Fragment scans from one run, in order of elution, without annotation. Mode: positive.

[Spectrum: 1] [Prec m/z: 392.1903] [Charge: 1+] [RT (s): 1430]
n | m/z | abundance
1 | 100.0474 | 1000
2 | 140.9176 | 108
3 | 174.0855 | 291
4 | 226.9008 | 162
5 | 228.1449 | 68
6 | 236.0809 | 101
7 | 259.9900 | 204
8 | 261.0920 | 101
9 | 273.8508 | 112
10 | 274.8408 | 136
$$$$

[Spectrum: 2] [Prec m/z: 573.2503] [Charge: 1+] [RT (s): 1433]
n | m/z | abundance
1 | 146.0618 | 34
2 | 155.0667 | 42
3 | 271.1142 | 87
4 | 315.0727 | 26
5 | 343.1324 | 318
6 | 344.1318 | 82
7 | 485.1917 | 34
8 | 501.2202 | 106
9 | 502.2360 | 47
10 | 573.2490 | 1000
$$$$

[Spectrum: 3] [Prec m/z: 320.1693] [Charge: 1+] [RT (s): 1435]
n | m/z | abundance
1 | 100.0459 | 1000
2 | 109.0637 | 297
3 | 123.0418 | 169
4 | 127.0474 | 100
5 | 130.9863 | 331
6 | 140.9159 | 281
7 | 152.9005 | 163
8 | 199.9296 | 79
9 | 202.9061 | 196
10 | 256.8220 | 284
$$$$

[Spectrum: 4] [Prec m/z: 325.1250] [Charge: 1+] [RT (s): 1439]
n | m/z | abundance
1 | 112.0684 | 885
2 | 117.0676 | 938
3 | 121.0990 | 643
4 | 127.9124 | 627
5 | 128.8691 | 501
6 | 147.0757 | 1000
7 | 169.8068 | 996
8 | 176.8838 | 850
9 | 197.8846 | 664
10 | 206.8408 | 665
$$$$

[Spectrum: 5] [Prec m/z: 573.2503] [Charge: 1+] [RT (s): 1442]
n | m/z | abundance
1 | 271.1116 | 77
2 | 272.1130 | 19
3 | 322.1487 | 19
4 | 343.1347 | 330
5 | 344.1389 | 77
6 | 345.1402 | 20
7 | 413.1743 | 21
8 | 485.1897 | 24
9 | 501.2270 | 223
10 | 573.2475 | 1000
$$$$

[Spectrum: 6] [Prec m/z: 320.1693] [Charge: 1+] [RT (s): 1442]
n | m/z | abundance
1 | 100.0467 | 1000
2 | 101.0626 | 178
3 | 110.0941 | 91
4 | 113.9542 | 95
5 | 125.0626 | 88
6 | 146.9290 | 136
7 | 156.8830 | 142
8 | 171.0606 | 104
9 | 186.0852 | 85
10 | 198.8761 | 169
$$$$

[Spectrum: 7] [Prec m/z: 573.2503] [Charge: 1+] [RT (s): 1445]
n | m/z | abundance
1 | 246.0215 | 16
2 | 249.0962 | 18
3 | 271.1105 | 78
4 | 343.1363 | 414
5 | 344.1412 | 51
6 | 485.2001 | 44
7 | 486.2001 | 18
8 | 501.2250 | 180
9 | 502.2413 | 45
10 | 573.2496 | 1000
$$$$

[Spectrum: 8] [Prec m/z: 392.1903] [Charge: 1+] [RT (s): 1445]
n | m/z | abundance
1 | 100.0436 | 1000
2 | 112.9888 | 443
3 | 192.8597 | 298
4 | 225.0826 | 380
5 | 228.8831 | 294
6 | 230.8809 | 404
7 | 232.8652 | 404
8 | 248.8024 | 426
9 | 294.8419 | 545
10 | 340.2929 | 290
$$$$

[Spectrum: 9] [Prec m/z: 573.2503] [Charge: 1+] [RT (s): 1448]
n | m/z | abundance
1 | 253.1060 | 34
2 | 271.1101 | 25
3 | 289.1243 | 27
4 | 325.1250 | 19
5 | 343.1346 | 462
6 | 344.1422 | 88
7 | 457.2047 | 31
8 | 501.2290 | 173
9 | 502.2449 | 50
10 | 573.2510 | 1000
$$$$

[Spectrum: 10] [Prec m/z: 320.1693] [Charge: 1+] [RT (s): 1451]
n | m/z | abundance
1 | 100.0473 | 1000
2 | 117.0444 | 406
3 | 132.9168 | 593
4 | 132.9605 | 290
5 | 135.0715 | 438
6 | 182.9891 | 298
7 | 202.9074 | 983
8 | 206.8195 | 455
9 | 215.0601 | 420
10 | 261.8627 | 294
$$$$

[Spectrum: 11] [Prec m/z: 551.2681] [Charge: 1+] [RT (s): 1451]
n | m/z | abundance
1 | 100.0455 | 1000
2 | 101.0468 | 295
3 | 199.1101 | 200
4 | 257.8151 | 78
5 | 286.8470 | 89
6 | 316.7451 | 80
7 | 366.9881 | 113
8 | 367.0331 | 79
9 | 449.2236 | 63
10 | 525.1356 | 159
$$$$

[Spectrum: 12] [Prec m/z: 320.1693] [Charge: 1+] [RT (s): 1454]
n | m/z | abundance
1 | 100.0486 | 1000
2 | 101.0428 | 340
3 | 125.0536 | 261
4 | 136.9328 | 396
5 | 157.9315 | 324
6 | 164.9753 | 272
7 | 195.0797 | 355
8 | 202.9055 | 419
9 | 256.8156 | 517
10 | 274.1109 | 384
$$$$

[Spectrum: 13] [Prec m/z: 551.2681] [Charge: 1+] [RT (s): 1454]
n | m/z | abundance
1 | 100.0467 | 1000
2 | 101.0508 | 653
3 | 123.0497 | 174
4 | 198.0541 | 629
5 | 209.0739 | 123
6 | 243.0545 | 164
7 | 250.0102 | 362
8 | 324.7946 | 115
9 | 351.8078 | 415
10 | 541.8633 | 331
$$$$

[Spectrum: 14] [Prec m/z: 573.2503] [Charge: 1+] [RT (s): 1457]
n | m/z | abundance
1 | 253.1075 | 17
2 | 271.1179 | 19
3 | 343.1366 | 266
4 | 344.1359 | 43
5 | 413.1764 | 19
6 | 457.1936 | 19
7 | 485.1976 | 32
8 | 501.2309 | 124
9 | 502.2325 | 48
10 | 573.2504 | 1000
$$$$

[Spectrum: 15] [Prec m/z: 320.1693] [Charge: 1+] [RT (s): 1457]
n | m/z | abundance
1 | 100.0475 | 1000
2 | 100.1372 | 110
3 | 100.9356 | 147
4 | 110.0921 | 176
5 | 116.9208 | 88
6 | 125.0572 | 119
7 | 132.9901 | 198
8 | 144.9234 | 127
9 | 150.9089 | 88
10 | 215.8576 | 84
$$$$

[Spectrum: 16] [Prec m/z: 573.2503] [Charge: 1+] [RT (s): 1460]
n | m/z | abundance
1 | 253.1041 | 36
2 | 271.1189 | 27
3 | 325.1222 | 17
4 | 343.1348 | 269
5 | 344.1380 | 44
6 | 485.1995 | 21
7 | 501.2289 | 151
8 | 502.2288 | 47
9 | 503.2238 | 21
10 | 573.2502 | 1000
$$$$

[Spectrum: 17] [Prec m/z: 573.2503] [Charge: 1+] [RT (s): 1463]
n | m/z | abundance
1 | 103.0430 | 12
2 | 271.1138 | 63
3 | 325.1216 | 14
4 | 343.1363 | 378
5 | 344.1372 | 77
6 | 429.1963 | 12
7 | 485.2025 | 17
8 | 501.2297 | 114
9 | 502.2278 | 48
10 | 573.2487 | 1000
$$$$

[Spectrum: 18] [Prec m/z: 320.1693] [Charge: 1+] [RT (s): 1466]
n | m/z | abundance
1 | 100.0499 | 1000
2 | 125.0566 | 422
3 | 146.8596 | 443
4 | 161.9453 | 430
5 | 203.9095 | 633
6 | 205.8749 | 524
7 | 212.8602 | 508
8 | 215.8727 | 555
9 | 229.0893 | 524
10 | 262.8825 | 423
$$$$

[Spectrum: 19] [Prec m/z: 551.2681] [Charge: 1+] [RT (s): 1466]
n | m/z | abundance
1 | 100.0461 | 1000
2 | 167.0972 | 88
3 | 188.9116 | 149
4 | 189.0831 | 98
5 | 229.0850 | 86
6 | 250.9472 | 143
7 | 281.1013 | 111
8 | 368.7930 | 204
9 | 403.7461 | 207
10 | 475.8052 | 120
$$$$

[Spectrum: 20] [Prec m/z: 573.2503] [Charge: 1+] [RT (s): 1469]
n | m/z | abundance
1 | 253.1011 | 29
2 | 271.1149 | 38
3 | 272.1207 | 23
4 | 325.1239 | 40
5 | 343.1328 | 424
6 | 344.1411 | 64
7 | 457.1978 | 21
8 | 501.2297 | 139
9 | 502.2354 | 33
10 | 573.2485 | 1000
$$$$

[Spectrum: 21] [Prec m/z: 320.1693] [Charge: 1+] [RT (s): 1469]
n | m/z | abundance
1 | 100.0480 | 1000
2 | 125.0583 | 230
3 | 144.9148 | 132
4 | 184.8929 | 103
5 | 194.0831 | 96
6 | 202.9031 | 264
7 | 214.8477 | 111
8 | 230.0146 | 128
9 | 256.8808 | 121
10 | 277.0072 | 115
$$$$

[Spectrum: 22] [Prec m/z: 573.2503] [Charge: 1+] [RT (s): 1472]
n | m/z | abundance
1 | 141.0610 | 13
2 | 223.0905 | 11
3 | 254.1055 | 11
4 | 271.1133 | 46
5 | 343.1364 | 313
6 | 344.1382 | 44
7 | 457.2074 | 23
8 | 501.2294 | 175
9 | 502.2313 | 61
10 | 573.2490 | 1000
$$$$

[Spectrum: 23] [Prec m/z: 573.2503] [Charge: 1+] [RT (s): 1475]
n | m/z | abundance
1 | 253.0983 | 18
2 | 271.1126 | 36
3 | 325.1207 | 17
4 | 343.1346 | 294
5 | 344.1384 | 71
6 | 345.1396 | 19
7 | 485.1941 | 19
8 | 501.2308 | 135
9 | 502.2224 | 28
10 | 573.2508 | 1000
$$$$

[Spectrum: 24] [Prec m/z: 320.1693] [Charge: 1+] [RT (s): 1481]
n | m/z | abundance
1 | 100.0472 | 1000
2 | 123.0084 | 416
3 | 128.0612 | 132
4 | 152.8986 | 129
5 | 160.1127 | 153
6 | 177.0525 | 271
7 | 202.9071 | 189
8 | 203.9132 | 156
9 | 205.0710 | 179
10 | 228.1026 | 119
$$$$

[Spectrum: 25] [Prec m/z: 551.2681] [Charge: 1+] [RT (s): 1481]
n | m/z | abundance
1 | 100.0454 | 1000
2 | 198.1546 | 139
3 | 345.1319 | 106
4 | 352.1341 | 158
5 | 387.0975 | 162
6 | 404.1513 | 272
7 | 404.9428 | 110
8 | 451.1720 | 198
9 | 463.7170 | 261
10 | 516.7601 | 529
$$$$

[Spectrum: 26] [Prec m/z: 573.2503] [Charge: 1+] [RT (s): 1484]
n | m/z | abundance
1 | 253.1044 | 24
2 | 271.1094 | 49
3 | 272.1156 | 16
4 | 325.1241 | 18
5 | 343.1345 | 359
6 | 344.1416 | 63
7 | 485.1946 | 15
8 | 501.2314 | 148
9 | 502.2440 | 26
10 | 573.2499 | 1000
$$$$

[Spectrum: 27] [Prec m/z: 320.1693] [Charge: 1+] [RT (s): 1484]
n | m/z | abundance
1 | 100.0471 | 1000
2 | 101.9472 | 125
3 | 107.0807 | 138
4 | 129.0668 | 302
5 | 132.0708 | 177
6 | 173.8566 | 120
7 | 179.0093 | 179
8 | 199.1471 | 133
9 | 202.9127 | 130
10 | 209.8706 | 222
$$$$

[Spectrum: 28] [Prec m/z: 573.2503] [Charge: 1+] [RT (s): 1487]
n | m/z | abundance
1 | 253.1058 | 21
2 | 271.1097 | 29
3 | 343.1339 | 279
4 | 344.1358 | 58
5 | 345.1380 | 17
6 | 413.1772 | 14
7 | 485.1923 | 20
8 | 501.2289 | 154
9 | 502.2315 | 66
10 | 573.2485 | 1000
$$$$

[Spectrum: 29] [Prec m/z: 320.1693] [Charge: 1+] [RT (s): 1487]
n | m/z | abundance
1 | 100.0470 | 1000
2 | 110.9991 | 135
3 | 118.9185 | 111
4 | 125.0626 | 413
5 | 140.9556 | 118
6 | 145.9142 | 122
7 | 184.8900 | 263
8 | 202.9078 | 119
9 | 206.8690 | 287
10 | 277.0202 | 158
$$$$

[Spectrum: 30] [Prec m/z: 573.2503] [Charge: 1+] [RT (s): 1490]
n | m/z | abundance
1 | 271.1174 | 23
2 | 343.1338 | 319
3 | 344.1447 | 40
4 | 345.1477 | 35
5 | 413.1850 | 17
6 | 486.1490 | 14
7 | 501.2304 | 137
8 | 502.2301 | 49
9 | 503.2319 | 15
10 | 573.2491 | 1000
$$$$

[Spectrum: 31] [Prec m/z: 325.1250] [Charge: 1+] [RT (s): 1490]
n | m/z | abundance
1 | 105.0669 | 1000
2 | 116.9751 | 409
3 | 127.0471 | 317
4 | 132.8848 | 287
5 | 147.9850 | 668
6 | 184.8955 | 365
7 | 190.8755 | 192
8 | 193.0960 | 370
9 | 202.9074 | 750
10 | 204.9072 | 191
$$$$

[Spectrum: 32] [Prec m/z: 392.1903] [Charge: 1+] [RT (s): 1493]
n | m/z | abundance
1 | 100.0455 | 1000
2 | 112.0887 | 297
3 | 179.1122 | 149
4 | 180.0119 | 331
5 | 191.1014 | 246
6 | 227.8649 | 187
7 | 232.8660 | 331
8 | 270.1779 | 147
9 | 289.1234 | 216
10 | 292.8536 | 257
$$$$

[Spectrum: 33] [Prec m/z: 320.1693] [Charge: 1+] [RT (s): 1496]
n | m/z | abundance
1 | 100.0470 | 1000
2 | 114.8729 | 131
3 | 125.0526 | 143
4 | 130.8909 | 155
5 | 143.0055 | 287
6 | 152.8976 | 248
7 | 166.9555 | 185
8 | 182.9096 | 125
9 | 192.1086 | 134
10 | 232.8698 | 143
$$$$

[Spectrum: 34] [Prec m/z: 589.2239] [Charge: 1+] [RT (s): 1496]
n | m/z | abundance
1 | 134.0856 | 328
2 | 145.0660 | 958
3 | 184.0437 | 1000
4 | 265.1179 | 705
5 | 297.2033 | 768
6 | 353.1555 | 450
7 | 384.8878 | 567
8 | 392.7380 | 919
9 | 460.2101 | 522
10 | 571.2320 | 269
$$$$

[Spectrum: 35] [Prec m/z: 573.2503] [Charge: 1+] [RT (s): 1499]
n | m/z | abundance
1 | 253.0974 | 26
2 | 271.1143 | 22
3 | 272.1092 | 15
4 | 343.1353 | 270
5 | 344.1380 | 76
6 | 345.1324 | 17
7 | 485.1963 | 30
8 | 501.2282 | 177
9 | 502.2341 | 32
10 | 573.2499 | 1000
$$$$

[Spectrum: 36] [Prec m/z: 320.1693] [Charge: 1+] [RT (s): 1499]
n | m/z | abundance
1 | 100.0460 | 1000
2 | 101.0449 | 632
3 | 114.9827 | 356
4 | 118.0794 | 328
5 | 119.0870 | 455
6 | 124.9931 | 435
7 | 125.0614 | 412
8 | 136.0684 | 401
9 | 158.9205 | 396
10 | 202.9059 | 421
$$$$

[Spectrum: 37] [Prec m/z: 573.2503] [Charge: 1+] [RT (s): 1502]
n | m/z | abundance
1 | 183.0288 | 15
2 | 271.1079 | 58
3 | 326.1203 | 13
4 | 343.1360 | 299
5 | 344.1373 | 76
6 | 345.1399 | 15
7 | 485.1918 | 19
8 | 501.2278 | 135
9 | 502.2364 | 52
10 | 573.2502 | 1000
$$$$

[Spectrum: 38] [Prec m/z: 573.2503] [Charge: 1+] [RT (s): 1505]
n | m/z | abundance
1 | 197.0689 | 13
2 | 271.1139 | 92
3 | 325.1238 | 24
4 | 343.1325 | 414
5 | 344.1394 | 102
6 | 345.1465 | 17
7 | 485.1851 | 22
8 | 501.2307 | 204
9 | 502.2388 | 63
10 | 573.2490 | 1000
$$$$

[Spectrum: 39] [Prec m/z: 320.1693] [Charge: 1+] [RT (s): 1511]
n | m/z | abundance
1 | 100.0475 | 1000
2 | 101.0481 | 352
3 | 106.0164 | 176
4 | 106.0756 | 45
5 | 114.9460 | 85
6 | 125.0565 | 328
7 | 127.0611 | 110
8 | 128.9427 | 109
9 | 202.9094 | 47
10 | 215.8568 | 90
$$$$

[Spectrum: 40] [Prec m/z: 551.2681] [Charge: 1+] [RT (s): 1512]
n | m/z | abundance
1 | 100.0464 | 1000
2 | 100.0958 | 227
3 | 114.0073 | 126
4 | 167.1143 | 153
5 | 186.8750 | 145
6 | 214.9085 | 214
7 | 242.8660 | 239
8 | 312.9864 | 104
9 | 384.9207 | 92
10 | 422.1740 | 92
$$$$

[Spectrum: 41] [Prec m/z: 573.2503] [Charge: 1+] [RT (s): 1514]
n | m/z | abundance
1 | 271.1164 | 55
2 | 325.1246 | 19
3 | 343.1360 | 281
4 | 344.1395 | 100
5 | 457.2068 | 17
6 | 485.1970 | 34
7 | 501.2300 | 123
8 | 502.2389 | 33
9 | 503.2407 | 18
10 | 573.2492 | 1000
$$$$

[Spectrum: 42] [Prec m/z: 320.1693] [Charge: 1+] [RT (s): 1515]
n | m/z | abundance
1 | 100.0471 | 1000
2 | 104.9652 | 121
3 | 105.0655 | 169
4 | 133.0598 | 134
5 | 152.8955 | 378
6 | 160.1079 | 307
7 | 162.8263 | 146
8 | 202.9047 | 125
9 | 214.8594 | 122
10 | 260.0994 | 140
$$$$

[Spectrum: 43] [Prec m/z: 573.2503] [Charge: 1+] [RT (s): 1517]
n | m/z | abundance
1 | 271.1237 | 30
2 | 325.1236 | 12
3 | 343.1341 | 307
4 | 344.1378 | 76
5 | 345.1409 | 15
6 | 397.1530 | 11
7 | 429.2030 | 17
8 | 501.2311 | 106
9 | 502.2314 | 37
10 | 573.2503 | 1000
$$$$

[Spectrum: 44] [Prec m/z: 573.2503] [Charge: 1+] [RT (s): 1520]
n | m/z | abundance
1 | 100.0469 | 31
2 | 103.0387 | 13
3 | 271.1138 | 20
4 | 272.1161 | 15
5 | 343.1367 | 356
6 | 344.1389 | 65
7 | 501.2274 | 149
8 | 502.2350 | 72
9 | 503.2233 | 13
10 | 573.2504 | 1000
$$$$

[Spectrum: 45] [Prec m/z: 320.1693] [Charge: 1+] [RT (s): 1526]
n | m/z | abundance
1 | 100.0453 | 1000
2 | 101.0536 | 171
3 | 120.9487 | 321
4 | 124.0349 | 167
5 | 138.9203 | 258
6 | 145.0565 | 150
7 | 158.9668 | 243
8 | 162.0930 | 293
9 | 162.1274 | 115
10 | 220.9148 | 522
$$$$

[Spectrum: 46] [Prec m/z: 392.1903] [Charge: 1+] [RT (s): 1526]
n | m/z | abundance
1 | 100.0471 | 1000
2 | 101.0507 | 296
3 | 147.0154 | 95
4 | 152.8119 | 90
5 | 155.0824 | 131
6 | 159.0717 | 94
7 | 211.8737 | 105
8 | 232.8655 | 143
9 | 249.8605 | 135
10 | 274.8347 | 249
$$$$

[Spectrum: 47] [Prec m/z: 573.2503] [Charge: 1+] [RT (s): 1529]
n | m/z | abundance
1 | 100.0511 | 18
2 | 271.1179 | 55
3 | 272.1193 | 14
4 | 289.1191 | 25
5 | 343.1346 | 374
6 | 344.1359 | 54
7 | 345.1359 | 22
8 | 501.2245 | 131
9 | 502.2266 | 45
10 | 573.2498 | 1000
$$$$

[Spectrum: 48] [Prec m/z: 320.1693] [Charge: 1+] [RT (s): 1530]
n | m/z | abundance
1 | 100.0431 | 1000
2 | 125.0580 | 828
3 | 130.8783 | 142
4 | 133.1014 | 163
5 | 134.9001 | 229
6 | 149.0760 | 164
7 | 167.0641 | 837
8 | 172.0658 | 206
9 | 202.9074 | 784
10 | 203.0695 | 360
$$$$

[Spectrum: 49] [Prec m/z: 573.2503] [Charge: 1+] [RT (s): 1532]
n | m/z | abundance
1 | 253.0969 | 18
2 | 271.1160 | 57
3 | 325.1294 | 26
4 | 343.1352 | 281
5 | 344.1336 | 48
6 | 345.1435 | 14
7 | 485.2126 | 14
8 | 501.2292 | 185
9 | 502.2227 | 28
10 | 573.2473 | 1000
$$$$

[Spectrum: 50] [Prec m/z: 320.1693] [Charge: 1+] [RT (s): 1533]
n | m/z | abundance
1 | 100.0463 | 1000
2 | 105.0723 | 524
3 | 113.9036 | 289
4 | 125.0534 | 421
5 | 155.0168 | 237
6 | 168.9211 | 265
7 | 201.1228 | 237
8 | 202.9073 | 581
9 | 214.8529 | 279
10 | 257.7626 | 327
$$$$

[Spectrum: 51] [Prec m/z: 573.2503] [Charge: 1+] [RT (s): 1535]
n | m/z | abundance
1 | 240.0905 | 20
2 | 271.1109 | 48
3 | 325.1197 | 20
4 | 343.1363 | 330
5 | 344.1412 | 40
6 | 485.2003 | 22
7 | 501.2264 | 158
8 | 502.2347 | 39
9 | 503.2231 | 17
10 | 573.2494 | 1000
$$$$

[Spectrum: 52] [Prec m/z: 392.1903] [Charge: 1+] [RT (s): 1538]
n | m/z | abundance
1 | 100.0478 | 451
2 | 100.1024 | 104
3 | 103.0549 | 165
4 | 121.0292 | 179
5 | 132.9117 | 171
6 | 135.8769 | 1000
7 | 171.0592 | 200
8 | 171.1051 | 97
9 | 226.9064 | 94
10 | 292.8250 | 78
$$$$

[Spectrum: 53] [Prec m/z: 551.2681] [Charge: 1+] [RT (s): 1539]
n | m/z | abundance
1 | 100.0480 | 1000
2 | 217.0991 | 110
3 | 256.9070 | 228
4 | 271.1087 | 131
5 | 284.9651 | 197
6 | 293.0918 | 115
7 | 339.8882 | 130
8 | 366.9173 | 324
9 | 392.1484 | 131
10 | 493.2082 | 264
$$$$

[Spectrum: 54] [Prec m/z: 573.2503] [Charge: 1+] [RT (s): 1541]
n | m/z | abundance
1 | 253.1034 | 23
2 | 271.1154 | 52
3 | 305.1576 | 14
4 | 325.1213 | 18
5 | 343.1357 | 300
6 | 344.1370 | 90
7 | 485.1856 | 16
8 | 501.2249 | 146
9 | 502.2327 | 57
10 | 573.2501 | 1000
$$$$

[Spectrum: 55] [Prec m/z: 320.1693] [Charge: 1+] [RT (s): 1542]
n | m/z | abundance
1 | 100.0464 | 1000
2 | 124.9585 | 310
3 | 125.0519 | 291
4 | 148.8388 | 168
5 | 169.9084 | 205
6 | 189.0559 | 118
7 | 191.0681 | 272
8 | 202.9025 | 272
9 | 214.8578 | 126
10 | 226.0548 | 154
$$$$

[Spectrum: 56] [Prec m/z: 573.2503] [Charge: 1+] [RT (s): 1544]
n | m/z | abundance
1 | 162.1118 | 26
2 | 253.1012 | 27
3 | 271.1141 | 56
4 | 343.1368 | 333
5 | 344.1399 | 49
6 | 345.1319 | 52
7 | 485.1917 | 53
8 | 501.2275 | 165
9 | 502.2223 | 19
10 | 573.2499 | 1000
$$$$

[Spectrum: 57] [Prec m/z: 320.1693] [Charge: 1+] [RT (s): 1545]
n | m/z | abundance
1 | 100.0453 | 1000
2 | 101.0439 | 167
3 | 125.0585 | 535
4 | 126.9723 | 161
5 | 144.9102 | 347
6 | 152.8960 | 171
7 | 158.9169 | 139
8 | 176.9642 | 288
9 | 202.9099 | 295
10 | 256.8172 | 145
$$$$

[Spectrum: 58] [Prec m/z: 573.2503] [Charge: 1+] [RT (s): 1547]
n | m/z | abundance
1 | 271.1113 | 59
2 | 272.1106 | 23
3 | 325.1221 | 60
4 | 343.1366 | 337
5 | 344.1338 | 44
6 | 385.1860 | 16
7 | 485.1794 | 24
8 | 489.3519 | 17
9 | 501.2275 | 205
10 | 573.2504 | 1000
$$$$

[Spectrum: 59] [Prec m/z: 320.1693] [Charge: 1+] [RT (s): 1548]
n | m/z | abundance
1 | 100.0464 | 1000
2 | 118.9181 | 284
3 | 125.0572 | 142
4 | 142.9252 | 788
5 | 171.0610 | 338
6 | 198.0292 | 116
7 | 202.9133 | 276
8 | 215.8642 | 407
9 | 231.8585 | 177
10 | 267.0279 | 171
$$$$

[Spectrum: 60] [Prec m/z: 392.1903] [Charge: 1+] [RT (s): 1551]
n | m/z | abundance
1 | 100.0468 | 1000
2 | 158.8388 | 354
3 | 166.0705 | 127
4 | 190.8882 | 141
5 | 206.9185 | 171
6 | 258.9207 | 247
7 | 260.9188 | 513
8 | 274.8396 | 214
9 | 292.0910 | 215
10 | 304.8413 | 221
$$$$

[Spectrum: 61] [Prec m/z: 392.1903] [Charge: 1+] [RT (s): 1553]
n | m/z | abundance
1 | 100.0436 | 1000
2 | 151.0382 | 125
3 | 198.8944 | 125
4 | 200.1202 | 162
5 | 207.0862 | 160
6 | 232.8685 | 273
7 | 254.8384 | 97
8 | 269.8309 | 281
9 | 288.8026 | 135
10 | 292.8526 | 186
$$$$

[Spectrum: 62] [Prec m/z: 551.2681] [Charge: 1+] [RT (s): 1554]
n | m/z | abundance
1 | 100.0451 | 1000
2 | 109.0971 | 145
3 | 129.0611 | 254
4 | 183.0573 | 257
5 | 220.9679 | 265
6 | 377.1453 | 157
7 | 384.2183 | 142
8 | 413.9950 | 204
9 | 435.7644 | 175
10 | 468.2732 | 154
$$$$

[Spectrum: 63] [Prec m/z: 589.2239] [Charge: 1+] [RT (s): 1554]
n | m/z | abundance
1 | 237.1228 | 183
2 | 271.1156 | 417
3 | 274.0854 | 457
4 | 356.7132 | 229
5 | 367.0970 | 216
6 | 439.8081 | 223
7 | 480.7614 | 1000
8 | 519.2398 | 198
9 | 529.1843 | 330
10 | 589.2209 | 247
$$$$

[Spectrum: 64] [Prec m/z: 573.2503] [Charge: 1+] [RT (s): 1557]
n | m/z | abundance
1 | 253.1050 | 45
2 | 271.1167 | 34
3 | 325.1162 | 17
4 | 343.1361 | 309
5 | 344.1411 | 50
6 | 485.1991 | 17
7 | 501.2311 | 174
8 | 502.2333 | 42
9 | 503.2244 | 13
10 | 573.2494 | 1000
$$$$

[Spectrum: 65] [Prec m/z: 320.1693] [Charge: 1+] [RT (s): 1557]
n | m/z | abundance
1 | 100.0472 | 806
2 | 103.0597 | 260
3 | 115.0347 | 295
4 | 125.0579 | 466
5 | 141.0658 | 712
6 | 144.9180 | 301
7 | 165.0527 | 261
8 | 174.8756 | 251
9 | 183.0694 | 247
10 | 202.9031 | 1000
$$$$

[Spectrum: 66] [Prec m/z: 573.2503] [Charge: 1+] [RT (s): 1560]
n | m/z | abundance
1 | 271.1188 | 63
2 | 325.1208 | 35
3 | 343.1339 | 401
4 | 344.1489 | 39
5 | 345.1290 | 22
6 | 429.2021 | 20
7 | 485.2078 | 22
8 | 501.2252 | 153
9 | 502.2285 | 55
10 | 573.2494 | 1000
$$$$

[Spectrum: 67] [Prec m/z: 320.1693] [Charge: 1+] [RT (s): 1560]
n | m/z | abundance
1 | 100.0470 | 1000
2 | 100.9674 | 98
3 | 104.0236 | 167
4 | 117.0678 | 144
5 | 125.0627 | 577
6 | 148.9397 | 110
7 | 197.0897 | 153
8 | 202.9088 | 477
9 | 206.0656 | 91
10 | 235.8473 | 151
$$$$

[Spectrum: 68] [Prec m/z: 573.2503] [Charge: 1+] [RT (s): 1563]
n | m/z | abundance
1 | 254.1066 | 17
2 | 271.1099 | 59
3 | 272.1186 | 14
4 | 325.1259 | 22
5 | 343.1373 | 256
6 | 344.1368 | 59
7 | 457.2044 | 23
8 | 501.2244 | 136
9 | 502.2305 | 47
10 | 573.2486 | 1000
$$$$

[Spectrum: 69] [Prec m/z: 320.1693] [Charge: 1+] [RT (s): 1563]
n | m/z | abundance
1 | 100.0430 | 1000
2 | 113.0587 | 295
3 | 115.1293 | 282
4 | 125.0637 | 144
5 | 144.0874 | 388
6 | 150.8353 | 138
7 | 152.9013 | 270
8 | 175.0750 | 240
9 | 182.9332 | 343
10 | 202.9106 | 441
$$$$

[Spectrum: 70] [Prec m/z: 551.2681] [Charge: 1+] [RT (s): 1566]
n | m/z | abundance
1 | 100.0460 | 1000
2 | 101.0446 | 459
3 | 140.1021 | 163
4 | 204.1424 | 178
5 | 209.0531 | 239
6 | 239.0945 | 192
7 | 322.8212 | 263
8 | 331.1205 | 150
9 | 332.8670 | 428
10 | 357.8755 | 155
$$$$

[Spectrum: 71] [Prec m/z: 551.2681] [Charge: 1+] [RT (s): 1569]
n | m/z | abundance
1 | 100.0451 | 1000
2 | 120.0748 | 170
3 | 160.0208 | 195
4 | 218.0927 | 132
5 | 231.1194 | 219
6 | 255.1694 | 127
7 | 278.0950 | 483
8 | 296.0871 | 250
9 | 321.1285 | 230
10 | 536.2079 | 689
$$$$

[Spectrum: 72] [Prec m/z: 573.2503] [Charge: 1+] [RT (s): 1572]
n | m/z | abundance
1 | 253.1020 | 33
2 | 271.1149 | 68
3 | 338.8098 | 17
4 | 343.1358 | 446
5 | 344.1382 | 65
6 | 374.7798 | 24
7 | 501.2237 | 154
8 | 502.2265 | 35
9 | 503.2360 | 56
10 | 573.2491 | 1000
$$$$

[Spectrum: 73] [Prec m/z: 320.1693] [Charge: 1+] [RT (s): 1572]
n | m/z | abundance
1 | 100.0469 | 1000
2 | 105.0697 | 113
3 | 119.0874 | 77
4 | 125.0562 | 76
5 | 156.8850 | 150
6 | 171.0591 | 156
7 | 183.9067 | 117
8 | 195.0186 | 116
9 | 202.9042 | 102
10 | 220.9233 | 110
$$$$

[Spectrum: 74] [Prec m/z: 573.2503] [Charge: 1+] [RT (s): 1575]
n | m/z | abundance
1 | 209.0757 | 31
2 | 228.0863 | 21
3 | 271.1203 | 37
4 | 272.1164 | 23
5 | 325.1224 | 20
6 | 343.1337 | 388
7 | 344.1329 | 25
8 | 501.2251 | 152
9 | 502.2346 | 37
10 | 573.2515 | 1000
$$$$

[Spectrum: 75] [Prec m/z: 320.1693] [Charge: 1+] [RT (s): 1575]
n | m/z | abundance
1 | 100.0453 | 1000
2 | 101.0513 | 594
3 | 104.9300 | 394
4 | 122.0622 | 346
5 | 125.0551 | 360
6 | 128.8790 | 201
7 | 170.9214 | 224
8 | 173.8968 | 256
9 | 195.0560 | 585
10 | 307.1310 | 279
$$$$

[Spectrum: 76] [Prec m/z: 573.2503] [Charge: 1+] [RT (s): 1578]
n | m/z | abundance
1 | 124.0521 | 20
2 | 253.1012 | 30
3 | 271.1125 | 39
4 | 325.1265 | 29
5 | 343.1342 | 295
6 | 344.1350 | 90
7 | 486.1956 | 22
8 | 501.2261 | 194
9 | 502.2266 | 48
10 | 573.2493 | 1000
$$$$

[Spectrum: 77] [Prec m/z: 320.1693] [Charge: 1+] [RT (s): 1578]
n | m/z | abundance
1 | 100.0474 | 1000
2 | 107.0874 | 108
3 | 112.9655 | 262
4 | 134.0901 | 193
5 | 152.9440 | 90
6 | 156.8884 | 177
7 | 157.8835 | 283
8 | 178.1200 | 155
9 | 202.9209 | 126
10 | 260.1406 | 95
$$$$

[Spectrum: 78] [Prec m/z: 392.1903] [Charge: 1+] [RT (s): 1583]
n | m/z | abundance
1 | 100.0447 | 1000
2 | 122.9994 | 235
3 | 123.0787 | 687
4 | 133.0982 | 574
5 | 188.8947 | 614
6 | 199.1223 | 616
7 | 232.8669 | 672
8 | 247.8255 | 403
9 | 258.8380 | 353
10 | 357.8914 | 793
$$$$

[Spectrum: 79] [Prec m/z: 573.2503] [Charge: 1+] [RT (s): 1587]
n | m/z | abundance
1 | 181.8271 | 80
2 | 271.1146 | 40
3 | 343.1354 | 387
4 | 344.1416 | 47
5 | 345.1330 | 21
6 | 485.1919 | 27
7 | 486.1993 | 38
8 | 501.2289 | 104
9 | 502.2419 | 41
10 | 573.2506 | 1000
$$$$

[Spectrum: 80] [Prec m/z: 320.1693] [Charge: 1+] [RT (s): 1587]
n | m/z | abundance
1 | 100.0462 | 1000
2 | 100.9152 | 140
3 | 111.8886 | 191
4 | 134.8931 | 120
5 | 140.8625 | 142
6 | 168.9168 | 234
7 | 172.8600 | 222
8 | 202.9134 | 203
9 | 210.8789 | 181
10 | 231.0374 | 110
$$$$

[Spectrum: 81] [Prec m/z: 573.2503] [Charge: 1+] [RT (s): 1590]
n | m/z | abundance
1 | 253.1007 | 15
2 | 271.1122 | 75
3 | 327.1299 | 14
4 | 343.1373 | 289
5 | 344.1432 | 65
6 | 429.2243 | 14
7 | 485.2089 | 27
8 | 501.2251 | 154
9 | 502.2270 | 43
10 | 573.2512 | 1000
$$$$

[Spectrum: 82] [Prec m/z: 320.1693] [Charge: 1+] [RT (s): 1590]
n | m/z | abundance
1 | 100.0492 | 1000
2 | 105.0671 | 263
3 | 125.0522 | 272
4 | 128.9399 | 219
5 | 139.0943 | 385
6 | 152.9058 | 182
7 | 176.0727 | 211
8 | 190.9327 | 297
9 | 241.1020 | 146
10 | 246.1830 | 351
$$$$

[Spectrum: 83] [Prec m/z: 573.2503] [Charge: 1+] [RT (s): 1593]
n | m/z | abundance
1 | 253.1063 | 27
2 | 271.1154 | 42
3 | 325.1252 | 31
4 | 326.1429 | 25
5 | 343.1354 | 306
6 | 344.1475 | 30
7 | 457.1883 | 33
8 | 501.2301 | 204
9 | 502.2293 | 54
10 | 573.2488 | 1000
$$$$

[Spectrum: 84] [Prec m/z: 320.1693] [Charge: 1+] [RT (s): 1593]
n | m/z | abundance
1 | 100.0420 | 1000
2 | 101.0544 | 765
3 | 128.9373 | 150
4 | 140.9532 | 174
5 | 144.0822 | 403
6 | 157.0721 | 152
7 | 164.0299 | 230
8 | 176.8869 | 183
9 | 202.9084 | 348
10 | 220.0569 | 349
$$$$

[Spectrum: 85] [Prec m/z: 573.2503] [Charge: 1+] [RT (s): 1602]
n | m/z | abundance
1 | 113.0611 | 13
2 | 253.0975 | 34
3 | 271.1091 | 81
4 | 325.1269 | 91
5 | 343.1340 | 332
6 | 344.1357 | 76
7 | 485.2086 | 14
8 | 501.2304 | 173
9 | 502.2365 | 50
10 | 573.2502 | 1000
$$$$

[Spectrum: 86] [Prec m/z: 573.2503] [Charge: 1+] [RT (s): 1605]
n | m/z | abundance
1 | 101.0489 | 34
2 | 103.0384 | 24
3 | 253.1027 | 36
4 | 271.1114 | 44
5 | 343.1324 | 283
6 | 344.1437 | 48
7 | 345.1346 | 22
8 | 501.2233 | 120
9 | 502.2302 | 76
10 | 573.2519 | 1000
$$$$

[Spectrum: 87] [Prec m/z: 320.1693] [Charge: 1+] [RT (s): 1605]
n | m/z | abundance
1 | 100.0472 | 422
2 | 101.0491 | 612
3 | 119.0844 | 338
4 | 125.0620 | 1000
5 | 147.0763 | 417
6 | 168.0579 | 401
7 | 184.8894 | 330
8 | 194.9581 | 471
9 | 202.9049 | 405
10 | 257.0781 | 316
$$$$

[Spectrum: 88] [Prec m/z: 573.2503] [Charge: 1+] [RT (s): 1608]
n | m/z | abundance
1 | 271.1152 | 49
2 | 272.1132 | 18
3 | 343.1332 | 318
4 | 344.1396 | 36
5 | 351.1788 | 28
6 | 457.1883 | 17
7 | 486.2035 | 23
8 | 501.2295 | 132
9 | 502.2368 | 40
10 | 573.2507 | 1000
$$$$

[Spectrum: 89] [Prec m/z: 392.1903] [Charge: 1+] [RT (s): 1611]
n | m/z | abundance
1 | 100.0463 | 407
2 | 112.9206 | 276
3 | 156.8840 | 458
4 | 158.9032 | 266
5 | 172.8499 | 390
6 | 184.1192 | 1000
7 | 230.8744 | 276
8 | 277.2095 | 476
9 | 286.8601 | 404
10 | 304.7902 | 242
$$$$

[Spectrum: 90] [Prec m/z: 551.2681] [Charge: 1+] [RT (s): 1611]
n | m/z | abundance
1 | 100.0428 | 1000
2 | 107.0483 | 702
3 | 120.0775 | 426
4 | 208.8691 | 327
5 | 219.0933 | 299
6 | 337.1355 | 163
7 | 359.4243 | 128
8 | 395.2310 | 138
9 | 423.1805 | 175
10 | 515.1777 | 139
$$$$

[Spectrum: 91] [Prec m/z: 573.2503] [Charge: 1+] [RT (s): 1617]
n | m/z | abundance
1 | 124.0506 | 22
2 | 143.1157 | 26
3 | 271.1125 | 100
4 | 343.1324 | 383
5 | 344.1406 | 56
6 | 485.1998 | 28
7 | 501.2268 | 91
8 | 502.2285 | 62
9 | 503.2355 | 23
10 | 573.2488 | 1000
$$$$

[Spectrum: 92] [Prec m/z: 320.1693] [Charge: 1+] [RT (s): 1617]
n | m/z | abundance
1 | 100.0463 | 1000
2 | 101.0458 | 134
3 | 109.0630 | 423
4 | 124.0346 | 284
5 | 130.8824 | 126
6 | 151.0286 | 94
7 | 157.0680 | 282
8 | 202.9010 | 208
9 | 230.0914 | 266
10 | 267.1405 | 133
$$$$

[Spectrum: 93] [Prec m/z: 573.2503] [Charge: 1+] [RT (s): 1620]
n | m/z | abundance
1 | 140.0666 | 21
2 | 253.1132 | 25
3 | 271.1115 | 108
4 | 318.8370 | 20
5 | 325.1224 | 35
6 | 343.1364 | 210
7 | 344.1422 | 63
8 | 501.2285 | 156
9 | 502.2356 | 80
10 | 573.2491 | 1000
$$$$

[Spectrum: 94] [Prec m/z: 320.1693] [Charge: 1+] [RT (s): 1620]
n | m/z | abundance
1 | 100.0483 | 1000
2 | 125.0534 | 400
3 | 128.1154 | 175
4 | 144.9071 | 176
5 | 147.0735 | 229
6 | 168.9158 | 224
7 | 171.0465 | 198
8 | 215.8633 | 808
9 | 220.8942 | 175
10 | 231.8638 | 336
$$$$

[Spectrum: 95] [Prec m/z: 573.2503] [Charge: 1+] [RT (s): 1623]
n | m/z | abundance
1 | 110.0361 | 21
2 | 271.1161 | 41
3 | 343.1354 | 315
4 | 344.1379 | 64
5 | 430.2015 | 23
6 | 457.1769 | 27
7 | 485.1877 | 24
8 | 501.2296 | 134
9 | 502.2262 | 47
10 | 573.2485 | 1000
$$$$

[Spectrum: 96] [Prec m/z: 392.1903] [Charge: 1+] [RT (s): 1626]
n | m/z | abundance
1 | 100.0448 | 1000
2 | 109.0028 | 246
3 | 115.0496 | 341
4 | 122.0647 | 118
5 | 144.9359 | 327
6 | 167.0308 | 225
7 | 171.8802 | 310
8 | 192.8450 | 136
9 | 234.8351 | 188
10 | 301.0238 | 208
$$$$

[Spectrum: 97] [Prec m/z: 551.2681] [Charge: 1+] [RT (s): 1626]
n | m/z | abundance
1 | 100.0462 | 1000
2 | 151.0817 | 198
3 | 163.1096 | 398
4 | 180.1425 | 345
5 | 218.0271 | 200
6 | 235.8309 | 252
7 | 317.7775 | 257
8 | 363.7459 | 135
9 | 364.1167 | 143
10 | 440.8260 | 225
$$$$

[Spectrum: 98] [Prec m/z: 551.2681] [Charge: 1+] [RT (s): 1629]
n | m/z | abundance
1 | 100.0502 | 391
2 | 125.0937 | 140
3 | 205.0521 | 101
4 | 205.1774 | 1000
5 | 253.1377 | 212
6 | 271.1048 | 181
7 | 279.0963 | 132
8 | 285.1104 | 109
9 | 336.7757 | 89
10 | 484.1265 | 96
$$$$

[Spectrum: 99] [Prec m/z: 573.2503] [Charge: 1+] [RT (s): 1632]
n | m/z | abundance
1 | 239.1151 | 19
2 | 271.1166 | 88
3 | 272.1053 | 22
4 | 343.1330 | 375
5 | 344.1472 | 27
6 | 345.1340 | 23
7 | 501.2273 | 165
8 | 502.2386 | 29
9 | 503.2276 | 14
10 | 573.2491 | 1000
$$$$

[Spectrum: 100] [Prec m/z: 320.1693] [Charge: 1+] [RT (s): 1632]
n | m/z | abundance
1 | 100.0476 | 573
2 | 100.9716 | 323
3 | 125.0542 | 1000
4 | 140.9080 | 686
5 | 156.8895 | 286
6 | 171.0630 | 437
7 | 174.8760 | 709
8 | 182.9059 | 392
9 | 199.8568 | 305
10 | 202.9015 | 624
$$$$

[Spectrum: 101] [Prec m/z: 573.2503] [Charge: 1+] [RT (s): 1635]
n | m/z | abundance
1 | 227.0845 | 19
2 | 271.1112 | 37
3 | 343.1345 | 299
4 | 344.1399 | 40
5 | 344.7731 | 16
6 | 413.1698 | 18
7 | 485.2048 | 42
8 | 501.2290 | 214
9 | 502.2261 | 101
10 | 573.2479 | 1000
$$$$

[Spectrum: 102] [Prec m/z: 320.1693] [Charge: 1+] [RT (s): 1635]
n | m/z | abundance
1 | 100.0444 | 1000
2 | 120.9329 | 208
3 | 121.0654 | 168
4 | 125.0600 | 136
5 | 145.0575 | 543
6 | 151.0374 | 219
7 | 156.0907 | 438
8 | 202.9132 | 156
9 | 231.8520 | 94
10 | 236.8265 | 293
$$$$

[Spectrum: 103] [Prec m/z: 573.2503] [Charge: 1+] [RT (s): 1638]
n | m/z | abundance
1 | 109.1006 | 20
2 | 271.1097 | 29
3 | 325.1245 | 41
4 | 343.1358 | 343
5 | 344.1403 | 84
6 | 345.1421 | 34
7 | 429.2116 | 27
8 | 501.2263 | 180
9 | 502.2311 | 33
10 | 573.2487 | 1000
$$$$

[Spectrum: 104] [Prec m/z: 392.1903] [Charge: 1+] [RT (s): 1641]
n | m/z | abundance
1 | 100.0461 | 1000
2 | 101.0467 | 549
3 | 127.0706 | 151
4 | 129.0635 | 602
5 | 140.9176 | 139
6 | 180.9619 | 450
7 | 183.1320 | 229
8 | 214.8362 | 102
9 | 274.8397 | 254
10 | 336.2057 | 182
$$$$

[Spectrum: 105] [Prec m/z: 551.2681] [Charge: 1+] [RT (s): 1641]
n | m/z | abundance
1 | 100.0487 | 1000
2 | 127.0315 | 223
3 | 140.0694 | 121
4 | 234.1180 | 125
5 | 254.1389 | 109
6 | 330.7841 | 123
7 | 353.1602 | 103
8 | 355.1557 | 126
9 | 405.0305 | 230
10 | 509.1948 | 217
$$$$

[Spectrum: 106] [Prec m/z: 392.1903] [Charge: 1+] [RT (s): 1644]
n | m/z | abundance
1 | 100.0435 | 1000
2 | 138.0175 | 465
3 | 170.9183 | 105
4 | 171.0838 | 146
5 | 198.8822 | 312
6 | 259.0470 | 237
7 | 270.8239 | 110
8 | 274.8304 | 108
9 | 321.1820 | 261
10 | 349.7741 | 282
$$$$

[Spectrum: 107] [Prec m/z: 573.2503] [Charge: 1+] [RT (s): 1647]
n | m/z | abundance
1 | 271.1132 | 58
2 | 272.1214 | 16
3 | 325.1253 | 19
4 | 343.1335 | 253
5 | 344.1400 | 55
6 | 485.1995 | 15
7 | 501.2265 | 266
8 | 502.2240 | 47
9 | 503.2232 | 21
10 | 573.2499 | 1000
$$$$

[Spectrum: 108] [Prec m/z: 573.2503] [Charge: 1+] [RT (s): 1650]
n | m/z | abundance
1 | 127.0744 | 16
2 | 169.1143 | 24
3 | 250.1578 | 17
4 | 253.0994 | 20
5 | 271.1110 | 94
6 | 343.1355 | 316
7 | 344.1427 | 82
8 | 501.2333 | 77
9 | 502.2369 | 36
10 | 573.2516 | 1000
$$$$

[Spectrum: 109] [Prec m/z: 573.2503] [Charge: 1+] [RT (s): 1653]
n | m/z | abundance
1 | 127.0711 | 30
2 | 271.1108 | 62
3 | 325.1192 | 40
4 | 326.1224 | 45
5 | 341.1859 | 24
6 | 343.1348 | 439
7 | 344.1404 | 97
8 | 501.2319 | 186
9 | 502.2347 | 35
10 | 573.2496 | 1000
$$$$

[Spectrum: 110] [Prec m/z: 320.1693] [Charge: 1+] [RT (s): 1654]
n | m/z | abundance
1 | 100.0489 | 1000
2 | 101.0459 | 176
3 | 112.8867 | 182
4 | 132.8938 | 240
5 | 140.9513 | 351
6 | 158.9475 | 490
7 | 194.8815 | 498
8 | 202.9114 | 547
9 | 214.8628 | 156
10 | 215.8178 | 224
$$$$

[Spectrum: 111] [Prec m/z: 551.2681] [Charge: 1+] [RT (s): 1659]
n | m/z | abundance
1 | 100.0435 | 1000
2 | 135.1173 | 199
3 | 136.0679 | 144
4 | 149.0857 | 145
5 | 216.0549 | 375
6 | 238.8674 | 115
7 | 271.0842 | 233
8 | 286.1707 | 389
9 | 467.0374 | 146
10 | 475.6550 | 503
$$$$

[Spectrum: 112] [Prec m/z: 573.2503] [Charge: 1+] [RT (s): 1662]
n | m/z | abundance
1 | 100.0410 | 49
2 | 254.0958 | 19
3 | 271.1096 | 107
4 | 272.1155 | 18
5 | 343.1332 | 429
6 | 344.1353 | 28
7 | 345.1313 | 42
8 | 501.2214 | 171
9 | 502.2394 | 41
10 | 573.2527 | 1000
$$$$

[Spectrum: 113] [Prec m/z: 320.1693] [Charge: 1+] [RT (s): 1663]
n | m/z | abundance
1 | 100.0454 | 1000
2 | 100.1357 | 70
3 | 101.0513 | 232
4 | 118.9098 | 119
5 | 128.9436 | 195
6 | 142.9513 | 155
7 | 146.0268 | 78
8 | 154.9858 | 95
9 | 188.9312 | 171
10 | 238.1009 | 70
$$$$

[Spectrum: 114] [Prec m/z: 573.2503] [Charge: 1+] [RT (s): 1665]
n | m/z | abundance
1 | 219.1472 | 16
2 | 271.1123 | 29
3 | 343.1313 | 310
4 | 344.1414 | 32
5 | 418.9486 | 16
6 | 457.2044 | 37
7 | 485.2044 | 16
8 | 501.2277 | 96
9 | 502.2339 | 80
10 | 573.2480 | 1000
$$$$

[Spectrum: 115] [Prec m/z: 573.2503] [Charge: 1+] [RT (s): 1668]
n | m/z | abundance
1 | 118.0851 | 22
2 | 253.1039 | 48
3 | 271.1187 | 56
4 | 289.1134 | 24
5 | 343.1343 | 341
6 | 344.1331 | 38
7 | 485.2144 | 25
8 | 501.2258 | 89
9 | 502.2214 | 31
10 | 573.2482 | 1000
$$$$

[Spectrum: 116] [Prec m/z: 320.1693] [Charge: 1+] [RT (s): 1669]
n | m/z | abundance
1 | 100.0481 | 1000
2 | 119.9988 | 85
3 | 147.0540 | 97
4 | 156.8880 | 161
5 | 169.0987 | 96
6 | 172.8570 | 104
7 | 174.8723 | 127
8 | 197.8569 | 107
9 | 202.9094 | 584
10 | 262.8791 | 131
$$$$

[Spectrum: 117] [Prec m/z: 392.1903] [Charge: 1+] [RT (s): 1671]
n | m/z | abundance
1 | 100.0469 | 1000
2 | 116.0119 | 93
3 | 171.0645 | 89
4 | 186.9155 | 123
5 | 195.0770 | 151
6 | 214.8578 | 143
7 | 231.8549 | 234
8 | 285.7745 | 208
9 | 286.7871 | 220
10 | 292.7971 | 114
$$$$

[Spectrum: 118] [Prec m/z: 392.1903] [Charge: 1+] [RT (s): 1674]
n | m/z | abundance
1 | 100.0471 | 1000
2 | 151.0741 | 320
3 | 160.9015 | 263
4 | 183.0744 | 292
5 | 186.9152 | 334
6 | 232.8618 | 368
7 | 240.8591 | 323
8 | 272.7712 | 983
9 | 330.1253 | 216
10 | 372.8870 | 160
$$$$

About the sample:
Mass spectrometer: 6530 QTOF
Run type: blank
Dataset: sildenafil human invitro metabolites as time
